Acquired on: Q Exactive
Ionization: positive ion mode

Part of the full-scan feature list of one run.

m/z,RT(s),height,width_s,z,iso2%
343.130,193,3.6e5,24,-,-
423.141,193,3.4e5,18,-,-
511.159,193,2.0e5,24,-,-
422.145,193,1.1e5,12,-,-
347.144,193,1.1e5,17,-,-
215.066,193,7.9e4,98,-,-
435.316,193,7.7e4,17,-,-
131.051,193,7.6e4,12,-,-
409.126,193,7.1e4,17,-,-
539.201,193,7.0e4,15,-,-
412.161,193,6.8e4,21,-,-
164.092,193,5.8e4,12,-,-
500.178,193,4.6e4,6,-,-
512.159,194,1.8e5,20,-,-
567.135,194,1.5e5,26,-,-
616.131,194,6.0e4,8,-,-
288.119,197,2.0e5,32,-,-
169.061,197,1.6e5,33,-,-
207.074,197,1.2e5,17,-,-
486.089,197,1.2e5,23,-,-
463.049,197,1.2e5,27,-,-
372.130,197,7.6e4,15,-,-
426.104,197,7.2e4,39,-,-
458.093,199,2.9e5,38,-,-
152.071,199,2.7e5,23,-,-
271.045,199,1.4e5,21,-,-
318.087,199,1.4e5,23,-,-
275.087,199,1.3e5,30,-,-
375.049,199,1.2e5,20,-,-
149.071,199,8.1e4,20,-,-
142.050,199,6.7e4,20,-,-
415.211,199,6.7e4,8,-,-
226.092,199,5.9e4,24,-,-
796.582,199,5.7e4,17,-,-
360.109,199,5.5e4,21,-,-
432.096,199,5.3e4,20,-,-
167.082,200,3.0e5,35,-,-
202.071,200,2.9e5,32,-,-
100.039,200,1.7e5,32,-,-
358.079,200,1.7e5,21,-,-
